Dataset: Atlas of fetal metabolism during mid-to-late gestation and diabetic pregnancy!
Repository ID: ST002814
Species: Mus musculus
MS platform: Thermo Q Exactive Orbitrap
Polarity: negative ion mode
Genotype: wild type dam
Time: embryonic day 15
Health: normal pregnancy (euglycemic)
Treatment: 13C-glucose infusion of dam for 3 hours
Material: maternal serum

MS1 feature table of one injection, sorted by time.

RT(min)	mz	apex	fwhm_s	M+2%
3.46	105.054	4.2e4	134	-
3.46	483.063	4.0e4	12	-
3.46	463.942	3.4e4	12	-
3.46	182.980	3.1e4	71	-
3.46	386.016	2.2e4	25	-
3.46	83.012	2.2e4	28	-
3.46	152.070	2.2e4	78	-
3.51	90.017	5.2e5	31	-
3.51	446.992	3.8e5	15	-
3.51	233.983	2.5e5	22	-
3.51	423.088	2.5e5	22	8
3.51	79.955	1.5e5	44	-
3.51	425.010	1.2e5	12	-
3.51	273.976	5.8e4	22	-
3.51	489.939	5.6e4	12	-
3.51	132.043	5.4e4	22	-
3.51	462.966	5.2e4	16	-
3.51	507.949	4.3e4	16	-
3.51	658.079	4.0e4	16	-
3.51	249.957	3.6e4	16	-
3.51	195.032	3.3e4	44	-
3.51	200.001	2.5e4	41	-
3.51	401.044	2.3e4	16	-
3.51	138.986	2.2e4	47	-
3.51	344.107	1.9e4	25	-
3.51	129.999	1.6e4	31	-
3.56	212.084	1.2e5	28	-
3.56	213.000	9.4e4	22	-
3.56	211.970	8.0e4	25	-
3.56	171.076	5.6e4	53	-
3.56	338.087	5.1e4	56	-
3.56	188.055	3.3e4	132	-
3.56	256.093	3.3e4	41	-
3.56	303.071	1.9e4	47	-
3.61	165.054	3.8e5	31	-
3.61	153.018	2.0e5	25	-
3.61	221.029	1.0e5	47	-
3.61	182.954	8.9e4	102	-
3.61	119.049	8.0e4	41	-
3.61	230.099	7.5e4	44	-
3.61	122.023	7.2e4	44	-
3.61	121.064	3.8e4	34	-
3.61	212.042	3.7e4	16	-
3.61	271.057	2.8e4	53	-
3.61	221.004	2.0e4	37	-
3.61	160.006	1.9e4	13	-
3.67	407.013	4.3e5	19	31
3.67	103.026	8.5e4	37	-
3.67	675.291	8.5e4	22	-
3.67	115.002	7.7e4	22	-
3.67	411.040	7.6e4	22	-
3.67	423.994	6.0e4	19	-
3.67	449.023	4.4e4	22	-
3.67	538.068	3.9e4	19	-
3.67	419.205	1.9e4	19	-
3.72	215.127	6.5e4	66	-
3.72	182.899	6.2e4	37	-
3.72	561.043	4.5e4	28	-
3.72	248.113	3.2e4	50	-
3.72	130.021	3.2e4	50	-
3.72	166.008	3.0e4	22	-
3.72	401.007	2.9e4	25	-
3.72	254.133	2.4e4	19	-
3.72	120.995	1.9e4	28	-
3.72	369.957	1.8e4	15	-
3.72	250.977	1.5e4	22	-
3.77	174.054	5.4e5	28	-
3.77	161.007	5.2e5	31	-
3.77	110.974	3.9e5	25	-
3.77	371.034	2.5e5	50	-
3.77	300.986	1.9e5	19	-
3.77	164.001	1.6e5	31	-
3.77	210.985	9.2e4	31	-
3.77	202.071	7.1e4	50	-
3.77	166.039	6.9e4	41	-
3.77	370.953	6.3e4	28	-
3.77	488.115	4.6e4	34	-
3.77	400.995	3.7e4	15	-
3.77	167.015	3.6e4	12	-
3.77	328.106	2.4e4	22	-
3.77	329.011	2.1e4	19	-
3.77	183.101	1.9e4	41	-
3.77	230.985	1.8e4	22	-
3.82	185.012	3.6e5	50	-
3.82	181.025	2.5e5	57	-
3.82	147.064	1.4e5	50	-
3.82	341.086	9.6e4	59	-
3.82	400.090	7.9e4	31	-
3.82	256.154	3.4e4	15	-
3.82	190.107	3.0e4	28	-
3.82	379.024	2.7e4	19	-
3.82	378.009	2.5e4	12	-
3.82	306.025	2.4e4	22	-
3.82	110.023	2.3e4	37	-
3.82	312.091	2.3e4	38	-
3.82	139.000	2.1e4	19	-
3.82	148.006	1.8e4	16	-
3.87	100.002	4.4e5	25	-
3.87	103.027	1.6e5	54	-
3.87	103.051	1.3e5	16	-
